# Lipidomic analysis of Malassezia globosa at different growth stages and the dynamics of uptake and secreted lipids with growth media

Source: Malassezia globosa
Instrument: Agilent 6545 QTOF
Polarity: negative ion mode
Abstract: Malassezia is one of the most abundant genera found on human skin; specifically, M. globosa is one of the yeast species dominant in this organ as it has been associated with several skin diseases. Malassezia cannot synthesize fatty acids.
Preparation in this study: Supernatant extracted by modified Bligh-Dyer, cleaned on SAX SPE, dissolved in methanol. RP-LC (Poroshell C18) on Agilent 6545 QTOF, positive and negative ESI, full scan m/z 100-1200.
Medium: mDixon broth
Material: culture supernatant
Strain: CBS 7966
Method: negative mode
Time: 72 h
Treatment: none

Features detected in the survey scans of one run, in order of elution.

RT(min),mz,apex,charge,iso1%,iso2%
11.33,123.902,1.7e3,-,-,-
11.34,263.034,1.1e3,-,-,-
11.34,159.022,1.0e3,-,-,-
11.35,337.207,1.1e3,-,-,-
11.37,627.501,1.6e3,-,-,-
11.37,716.576,9.2e2,-,-,-
11.42,193.011,1.1e3,-,-,-
11.42,262.037,9.1e2,-,-,-
11.43,128.999,1.6e3,-,-,-
11.43,206.014,1.3e3,-,-,-
11.43,173.028,9.6e2,-,-,-
11.44,532.319,1.0e3,-,-,-
11.44,112.007,1.3e3,-,-,-
11.47,149.004,1.4e3,-,-,-
11.49,247.024,1.6e3,-,-,-
11.50,177.002,1.2e3,-,-,-
11.52,160.009,1.1e3,-,-,-
11.55,114.936,9.3e2,-,-,-
11.58,176.005,9.1e2,-,-,-
11.59,201.022,2.2e3,-,-,-
11.60,673.544,1.6e3,1,67,-
11.62,230.015,1.0e3,-,-,-
11.62,221.024,1.1e3,-,-,-
11.63,284.269,1.1e3,-,-,-
11.64,189.022,9.1e2,-,-,-
11.65,234.026,1.4e3,-,-,-
11.67,915.602,1.3e3,1,68,-
11.68,104.021,1.1e3,-,-,-
11.68,263.036,1.0e3,-,-,-
11.68,132.923,1.2e3,-,-,-
11.68,159.021,1.2e3,-,-,-
11.70,573.362,9.8e2,-,-,-
11.71,544.352,1.4e3,-,-,-
11.72,247.061,1.1e3,-,-,-
11.73,129.021,1.8e3,-,-,-
11.73,182.989,1.3e3,-,-,-
11.75,489.315,1.7e3,-,-,-
11.75,231.013,9.9e2,-,-,-
11.76,119.025,1.1e3,-,-,-
11.77,136.862,1.1e3,-,-,-
11.77,220.028,1.1e3,-,-,-
11.77,107.025,9.3e2,-,-,-
11.79,116.025,1.4e3,-,-,-
11.79,177.017,9.6e2,-,-,-
11.79,189.021,9.4e2,-,-,-
11.80,104.997,1.6e3,-,-,-
11.81,161.004,1.2e3,-,-,-
11.81,185.011,1.0e3,-,-,-
11.81,176.020,1.0e3,-,-,-
11.84,746.612,1.3e3,-,-,-
11.84,146.012,1.8e3,-,-,-
11.84,843.611,9.1e2,-,-,-
11.86,109.041,1.2e3,-,-,-
11.86,221.008,9.4e2,-,-,-
11.87,104.001,1.2e3,-,-,-
11.87,284.269,1.2e3,-,-,-
11.88,234.026,1.3e3,-,-,-
11.88,930.213,1.3e3,-,-,-
11.89,959.221,1.2e3,1,73,-
11.89,219.030,1.0e3,-,-,-
11.89,710.652,1.0e3,-,-,-
11.90,932.211,2.1e3,1,80,51
11.90,132.923,1.8e3,-,-,-
11.90,709.649,1.8e3,-,-,-
11.90,277.016,9.1e2,-,-,-
11.93,885.221,2.3e3,-,-,-
11.94,955.970,2.0e3,-,-,-
11.94,173.027,1.0e3,-,-,-
11.94,104.021,1.0e3,-,-,-
11.95,206.017,1.2e3,-,-,-
11.95,914.234,9.7e2,-,-,-
11.95,459.315,9.1e2,-,-,-
11.95,293.180,1.1e3,-,-,-
11.96,886.223,1.2e3,1,89,45
11.96,220.027,9.7e2,-,-,-
11.96,513.329,1.7e3,-,-,-
11.96,460.314,9.6e2,-,-,-
11.98,417.324,1.2e3,-,-,-
11.99,132.013,1.9e3,-,-,-
12.01,190.019,1.5e3,-,-,-
12.01,174.025,1.4e3,-,-,-
12.02,146.012,1.7e3,-,-,-
12.02,168.836,1.3e3,-,-,-
12.02,529.323,9.8e2,-,-,-
12.03,160.009,1.5e3,-,-,-
12.03,579.502,1.2e3,-,-,-
12.03,192.016,1.2e3,-,-,-
12.04,134.894,1.0e3,-,-,-
12.04,231.014,1.2e3,-,-,-
12.04,174.828,1.1e3,-,-,-
12.08,104.997,1.6e3,-,-,-
12.10,105.017,1.3e3,-,-,-
12.11,175.021,1.9e3,-,-,-
12.12,232.013,2.0e3,-,-,-
12.12,231.012,1.2e3,-,-,-
12.12,313.079,9.4e2,-,-,-
12.13,221.024,1.1e3,-,-,-
12.13,165.041,9.8e2,-,-,-
12.13,123.902,1.6e3,-,-,-
12.14,1019.226,9.1e2,-,-,-
12.14,116.025,1.0e3,-,-,-
12.15,219.049,1.3e3,-,-,-
12.15,104.001,9.4e2,-,-,-
12.16,191.016,1.6e3,-,-,-
12.16,503.322,9.3e2,-,-,-
12.16,128.999,1.4e3,-,-,-
12.18,177.004,1.3e3,-,-,-
12.18,217.035,1.1e3,-,-,-
12.19,247.025,1.5e3,-,-,-
12.20,159.022,1.1e3,-,-,-
12.21,416.325,1.0e3,-,-,-
12.23,218.013,9.7e2,-,-,-
12.24,125.900,1.4e3,-,-,-
12.24,489.315,1.9e3,-,-,-
12.24,262.039,1.1e3,-,-,-
12.25,115.921,1.7e3,-,-,-
12.25,517.322,1.2e3,-,-,-
12.25,485.317,1.6e3,-,-,-
12.25,559.330,1.5e3,1,49,-
12.25,177.017,1.2e3,-,-,-
12.26,128.002,1.1e3,-,-,-
12.26,182.988,1.5e3,-,-,-
12.26,177.001,1.1e3,-,-,-
12.29,730.620,9.7e2,-,-,-
12.30,235.023,1.3e3,-,-,-
12.30,132.923,1.7e3,-,-,-
12.30,161.005,1.3e3,-,-,-
12.32,255.234,1.0e3,-,-,-
12.38,218.032,1.4e3,-,-,-
12.38,532.320,1.2e3,-,-,-
12.39,234.026,1.4e3,-,-,-
12.40,558.331,1.5e3,-,-,-
12.41,231.013,1.3e3,-,-,-
12.44,230.014,1.0e3,-,-,-
12.46,182.988,1.3e3,-,-,-
12.48,132.868,2.1e3,-,-,-
12.50,149.004,1.2e3,-,-,-
12.50,176.019,9.4e2,-,-,-
12.51,220.028,1.0e3,-,-,-
12.51,159.023,9.1e2,-,-,-
12.57,156.014,1.5e3,-,-,-
12.61,207.011,1.3e3,-,-,-
12.62,218.015,1.1e3,-,-,-
12.62,676.526,1.7e3,-,-,-
12.64,132.923,1.8e3,-,-,-
12.64,159.021,9.1e2,-,-,-
12.67,112.007,1.3e3,-,-,-
12.67,247.024,1.5e3,-,-,-
12.67,160.008,1.1e3,-,-,-
12.69,233.028,9.9e2,-,-,-
12.69,245.029,1.3e3,-,-,-
12.70,119.025,1.0e3,-,-,-
12.71,206.016,1.2e3,-,-,-
12.74,206.013,1.0e3,-,-,-
12.75,557.336,9.1e2,-,-,-
12.76,293.179,1.3e3,-,-,-
12.76,337.207,1.1e3,-,-,-
12.76,697.504,9.5e2,-,-,-
12.77,673.524,1.3e3,1,40,-
12.77,655.533,1.0e3,-,-,-
12.77,109.041,9.9e2,-,-,-
12.77,485.348,9.5e2,-,-,-
12.77,218.928,1.6e3,-,-,-
12.79,159.022,1.0e3,-,-,-
12.80,173.011,1.5e3,-,-,-
12.80,158.026,9.4e2,-,-,-
12.80,503.322,9.3e2,-,-,-
12.82,177.017,1.4e3,-,-,-
12.82,193.012,1.1e3,-,-,-
12.83,146.012,1.5e3,-,-,-
12.83,148.008,1.4e3,-,-,-
12.83,255.234,9.9e2,-,-,-
12.85,217.035,1.3e3,-,-,-
12.85,231.012,1.2e3,-,-,-
12.85,262.039,1.2e3,-,-,-
12.86,219.029,1.4e3,-,-,-
12.86,176.020,9.3e2,-,-,-
12.87,128.999,1.4e3,-,-,-
12.88,517.321,1.2e3,-,-,-
12.88,293.179,1.6e3,-,-,-
12.90,149.004,1.4e3,-,-,-
12.90,116.026,1.0e3,-,-,-
12.91,485.317,2.1e3,-,-,-
12.92,219.048,1.4e3,-,-,-
12.92,723.521,1.5e3,1,41,-
12.93,193.011,9.1e2,-,-,-
12.93,658.541,9.5e2,-,-,-
12.93,459.315,9.4e2,-,-,-
12.94,116.928,1.1e3,-,-,-
12.94,139.007,1.1e3,-,-,-
12.94,699.540,1.0e3,-,-,-
12.95,177.001,1.1e3,-,-,-
12.96,246.026,1.8e3,-,-,-
12.99,177.016,1.2e3,-,-,-
13.00,206.014,1.1e3,-,-,-
13.01,104.001,1.1e3,-,-,-
13.02,532.321,1.2e3,-,-,-
13.02,221.024,9.6e2,-,-,-
13.05,630.521,9.7e2,-,-,-
13.07,629.517,1.9e3,-,-,-
13.12,559.330,1.2e3,-,-,-
13.12,149.005,1.4e3,-,-,-
13.12,231.013,1.1e3,-,-,-
13.12,230.014,1.1e3,-,-,-
13.15,218.032,1.3e3,-,-,-
13.16,473.312,1.0e3,-,-,-
13.17,119.025,1.3e3,-,-,-
13.17,118.997,9.6e2,-,-,-
13.18,109.041,1.2e3,-,-,-
13.19,103.002,1.9e3,-,-,-
13.19,134.894,1.3e3,-,-,-
13.22,105.017,1.3e3,-,-,-
13.23,116.928,1.0e3,-,-,-
13.23,1004.231,1.1e3,-,-,-
13.25,1035.239,1.0e3,-,-,-
13.26,172.830,1.1e3,-,-,-
13.26,274.021,1.1e3,-,-,-
13.26,277.016,9.1e2,-,-,-
13.27,1007.227,1.6e3,1,65,-
13.27,473.402,1.7e3,-,-,-
13.28,218.014,1.0e3,-,-,-
13.30,119.025,9.1e2,-,-,-
13.30,461.311,1.5e3,-,-,-
13.31,161.004,1.3e3,-,-,-
13.31,142.925,1.1e3,-,-,-
13.31,960.240,1.1e3,-,-,-
13.33,959.240,1.6e3,-,-,-
13.33,489.312,1.2e3,-,-,-
13.33,104.021,9.6e2,-,-,-
13.33,221.024,1.0e3,-,-,-
13.34,961.239,9.8e2,1,73,-
13.36,107.025,1.0e3,-,-,-
13.36,958.242,9.4e2,-,-,-
13.37,217.034,1.0e3,-,-,-
13.38,165.041,1.0e3,-,-,-
13.38,1094.245,9.6e2,1,73,-
13.40,103.002,1.8e3,-,-,-
13.42,206.014,1.2e3,-,-,-
13.43,148.008,1.2e3,-,-,-
13.43,109.041,9.3e2,-,-,-
13.44,159.022,9.3e2,-,-,-
13.46,177.002,9.9e2,-,-,-
13.48,149.004,1.4e3,-,-,-
13.50,231.013,1.2e3,-,-,-
13.50,193.012,1.1e3,-,-,-
13.51,128.998,1.7e3,-,-,-
13.52,174.024,1.5e3,-,-,-
13.53,245.029,9.3e2,-,-,-
13.54,132.923,1.6e3,-,-,-
13.56,955.971,2.0e3,-,-,-
13.59,415.321,9.1e2,-,-,-
13.61,277.015,9.8e2,-,-,-
13.62,146.012,1.7e3,-,-,-
13.63,102.005,9.7e2,-,-,-
13.63,186.956,9.4e2,-,-,-
13.63,206.014,1.2e3,-,-,-
13.64,148.008,1.2e3,-,-,-
13.64,136.862,1.1e3,-,-,-
13.65,139.007,1.0e3,-,-,-
13.65,233.028,9.3e2,-,-,-
13.65,134.894,9.1e2,-,-,-
13.68,116.026,1.2e3,-,-,-
13.68,460.314,1.2e3,-,-,-
13.68,326.188,9.1e2,-,-,-
13.69,247.025,1.8e3,-,-,-
13.70,105.017,1.7e3,-,-,-
13.71,104.997,1.8e3,-,-,-
13.71,219.011,1.0e3,-,-,-
13.71,116.929,9.5e2,-,-,-
13.74,983.993,9.2e2,-,-,-
13.77,128.999,1.3e3,-,-,-
13.78,159.022,9.7e2,-,-,-
13.79,915.215,1.1e3,-,-,-
13.79,129.004,9.1e2,-,-,-
13.80,220.028,1.1e3,-,-,-
13.81,582.513,1.8e3,-,-,-
13.82,182.988,1.2e3,-,-,-
13.82,156.014,1.6e3,-,-,-
13.83,158.026,9.1e2,-,-,-
13.85,200.058,1.1e3,-,-,-
13.87,559.330,1.5e3,1,48,-
13.88,255.233,1.3e3,-,-,-
13.88,250.020,9.5e2,-,-,-
13.89,1095.857,1.5e3,1,56,35
13.89,532.322,9.9e2,-,-,-
13.90,218.052,9.8e2,-,-,-
13.90,1007.899,1.6e3,-,-,-
13.92,206.015,1.4e3,-,-,-
13.93,177.001,1.0e3,-,-,-
13.93,192.015,1.0e3,-,-,-
13.95,129.004,1.2e3,-,-,-
13.95,250.021,1.0e3,-,-,-
13.95,263.036,9.8e2,-,-,-
13.95,207.010,1.5e3,-,-,-
13.96,247.024,1.8e3,-,-,-
13.96,190.019,1.7e3,-,-,-
13.96,132.867,1.7e3,-,-,-
13.96,1175.780,1.1e3,-,-,-
13.97,170.833,1.8e3,-,-,-
13.97,142.924,1.2e3,-,-,-
13.98,245.029,1.1e3,-,-,-
13.98,176.020,1.0e3,-,-,-
13.98,125.900,1.1e3,-,-,-
13.98,160.009,1.1e3,-,-,-
13.98,462.313,9.4e2,-,-,-
13.99,284.268,9.5e2,-,-,-
14.01,532.318,1.0e3,1,56,-
14.03,189.023,1.1e3,-,-,-
14.04,123.901,1.3e3,-,-,-
14.05,219.049,1.3e3,-,-,-
14.09,246.065,9.8e2,-,-,-
14.10,116.929,1.1e3,-,-,-
14.11,193.012,1.2e3,-,-,-
14.12,235.023,1.3e3,-,-,-
14.13,221.024,1.0e3,-,-,-
14.16,284.268,9.4e2,-,-,-
14.17,192.015,1.0e3,-,-,-
14.17,104.997,2.0e3,-,-,-
14.19,104.021,9.1e2,-,-,-
14.20,608.464,1.3e3,-,-,-
14.22,102.005,1.2e3,-,-,-
14.22,161.004,1.1e3,-,-,-
14.24,219.029,1.5e3,-,-,-
14.24,275.020,9.5e2,-,-,-
14.27,234.027,1.2e3,-,-,-
14.27,163.004,1.0e3,-,-,-
14.27,337.207,1.0e3,-,-,-
14.27,983.992,1.0e3,-,-,-
14.27,248.960,9.5e2,-,-,-
14.28,156.014,1.7e3,-,-,-
14.30,262.039,1.1e3,-,-,-
14.32,177.001,1.2e3,-,-,-
14.32,335.013,9.7e2,-,-,-
14.34,246.027,1.6e3,-,-,-
14.34,451.294,1.1e3,-,-,-
14.36,284.268,9.6e2,-,-,-
14.36,159.022,9.7e2,-,-,-
14.36,220.027,9.4e2,-,-,-
14.38,177.016,1.2e3,-,-,-
14.38,206.016,1.1e3,-,-,-
14.39,128.999,1.4e3,-,-,-
14.39,529.322,9.8e2,-,-,-
14.40,112.007,1.6e3,-,-,-
14.41,247.026,1.1e3,-,-,-
14.42,129.002,1.2e3,-,-,-
14.43,176.020,1.2e3,-,-,-
14.43,461.329,1.0e3,-,-,-
14.43,429.304,1.0e3,-,-,-
14.44,116.928,1.4e3,-,-,-
14.44,109.041,1.0e3,-,-,-
14.44,200.059,1.0e3,-,-,-
14.44,581.528,9.8e2,-,-,-
14.44,417.323,1.5e3,-,-,-
14.44,182.989,1.2e3,-,-,-
14.46,221.024,9.2e2,-,-,-
14.48,177.001,1.4e3,-,-,-
14.48,459.316,9.2e2,-,-,-
14.51,247.024,1.1e3,-,-,-
14.53,202.999,1.0e3,-,-,-
14.53,1081.246,1.8e3,1,70,45
14.54,160.008,1.2e3,-,-,-
14.54,1078.248,1.1e3,-,-,-
14.54,173.010,1.0e3,-,-,-
14.55,239.061,1.9e3,-,-,-
14.55,165.041,1.6e3,-,-,-
14.55,1169.264,1.3e3,-,-,-
14.55,1107.258,9.3e2,-,-,-
14.56,1079.247,2.1e3,1,94,-
14.56,1167.263,1.1e3,-,-,-
14.57,462.314,9.2e2,-,-,-
14.58,1168.263,1.2e3,-,-,-
14.59,231.012,1.4e3,-,-,-
14.60,248.025,2.0e3,-,-,-
14.61,247.023,1.4e3,-,-,-
14.61,172.830,1.1e3,-,-,-
14.63,246.026,1.4e3,-,-,-
14.63,134.894,9.9e2,-,-,-
14.63,251.017,9.7e2,-,-,-
14.64,429.285,9.9e2,-,-,-
14.64,218.032,1.5e3,-,-,-
14.64,128.002,9.8e2,-,-,-
14.65,128.999,1.6e3,-,-,-
14.65,219.049,1.5e3,-,-,-
14.66,1034.261,1.5e3,-,-,-
14.66,1033.259,1.4e3,-,-,-
14.68,1035.256,1.0e3,-,-,-
14.69,174.024,1.4e3,-,-,-
14.70,128.002,1.2e3,-,-,-
14.71,429.304,9.5e2,-,-,-
14.72,218.014,1.0e3,-,-,-
14.73,473.312,9.8e2,1,45,-
14.74,217.035,1.0e3,-,-,-
14.76,201.056,1.0e3,-,-,-
14.79,176.007,1.2e3,-,-,-
14.83,220.013,9.8e2,-,-,-
14.84,168.836,1.4e3,-,-,-
14.84,109.041,9.3e2,-,-,-
14.86,128.001,1.3e3,-,-,-
14.86,185.011,9.8e2,-,-,-
14.87,182.989,1.6e3,-,-,-
